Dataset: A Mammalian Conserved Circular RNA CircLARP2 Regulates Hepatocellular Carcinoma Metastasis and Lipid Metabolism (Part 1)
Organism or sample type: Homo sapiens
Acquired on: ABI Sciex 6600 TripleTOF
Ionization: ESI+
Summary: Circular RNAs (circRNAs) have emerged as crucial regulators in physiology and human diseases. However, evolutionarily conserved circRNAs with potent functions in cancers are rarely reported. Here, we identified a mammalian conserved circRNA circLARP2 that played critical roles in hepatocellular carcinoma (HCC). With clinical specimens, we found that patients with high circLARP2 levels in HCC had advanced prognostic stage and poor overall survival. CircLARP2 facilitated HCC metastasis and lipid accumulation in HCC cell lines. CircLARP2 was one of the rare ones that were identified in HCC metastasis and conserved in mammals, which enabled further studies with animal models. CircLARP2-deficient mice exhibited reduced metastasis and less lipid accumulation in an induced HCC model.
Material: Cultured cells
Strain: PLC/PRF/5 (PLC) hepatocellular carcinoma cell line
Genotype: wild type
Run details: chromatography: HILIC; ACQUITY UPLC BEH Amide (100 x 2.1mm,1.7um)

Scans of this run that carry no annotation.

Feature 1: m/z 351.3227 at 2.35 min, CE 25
Strong [> 15 %] at m/z 90.977, 351.322.
Weak [≤ 15 %] at m/z 81.070, 95.085, 123.117, 151.096, 170.958, 214.879, 220.934, 232.928, 236.929, 250.939, 282.905, 295.260, 300.914, 311.125, 323.930, 342.961.

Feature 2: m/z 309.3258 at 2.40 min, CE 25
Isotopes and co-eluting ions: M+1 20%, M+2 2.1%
Strong [> 15 %] at m/z 309.326.
Weak [≤ 15 %] at m/z 90.977.

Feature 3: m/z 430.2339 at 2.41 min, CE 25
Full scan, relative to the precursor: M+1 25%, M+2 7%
Strong [> 15 %] at m/z 172.115, 226.146.
Weak [≤ 15 %] at m/z 116.053, 173.118, 211.122, 318.139.

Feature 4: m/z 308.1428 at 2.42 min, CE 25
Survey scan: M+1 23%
Strong [> 15 %] at m/z 308.142.
Weak [≤ 15 %] at m/z 90.977.

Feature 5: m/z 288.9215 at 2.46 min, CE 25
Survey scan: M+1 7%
Strong [> 15 %] at m/z 90.977, 220.934.

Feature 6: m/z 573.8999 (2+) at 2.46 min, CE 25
Strong [> 15 %] at m/z 104.107, 184.073, 489.806, 556.375.
Weak [≤ 15 %] at m/z 81.070, 90.977, 95.086, 109.101, 214.095, 220.934, 288.923, 363.790, 381.800, 408.786, 426.797, 471.796, 505.756, 561.969.

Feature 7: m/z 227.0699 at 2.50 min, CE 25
Strong [> 15 %] at m/z 84.960, 90.977, 143.997, 158.964, 212.126.
Weak [≤ 15 %] at m/z 102.970, 125.096, 125.986, 162.007, 163.027, 167.013, 169.088, 184.099, 189.111, 191.106.

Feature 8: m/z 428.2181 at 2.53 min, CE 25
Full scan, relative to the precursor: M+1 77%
Strong [> 15 %] at m/z 85.029, 116.053, 172.115, 369.299, 428.216.
Weak [≤ 15 %] at m/z 80.948, 90.977, 144.101, 165.090, 220.934, 267.268, 302.144, 325.328, 362.256, 372.153, 385.162, 386.170, 411.363.

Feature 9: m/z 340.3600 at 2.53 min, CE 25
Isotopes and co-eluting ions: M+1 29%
Strong [> 15 %] at m/z 340.356.
Weak [≤ 15 %] at m/z 80.948, 88.076, 90.977, 102.091.

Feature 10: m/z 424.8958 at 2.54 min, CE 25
Strong [> 15 %] at m/z 90.977, 220.934, 288.921.
Weak [≤ 15 %] at m/z 95.086, 149.023, 213.830, 213.853, 301.850, 338.237, 356.849, 374.859.

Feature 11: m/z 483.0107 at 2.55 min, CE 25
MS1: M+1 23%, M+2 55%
Strong [> 15 %] at m/z 91.055, 116.053, 196.112, 229.973, 333.981, 483.011.
Weak [≤ 15 %] at m/z 88.022, 90.977, 104.107, 211.960, 220.934, 242.927, 252.989, 272.019, 276.045, 278.895, 288.922, 407.068.

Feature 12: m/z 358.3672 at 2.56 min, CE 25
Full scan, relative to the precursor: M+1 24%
Strong [> 15 %] at m/z 358.367.
Weak [≤ 15 %] at m/z 340.357.
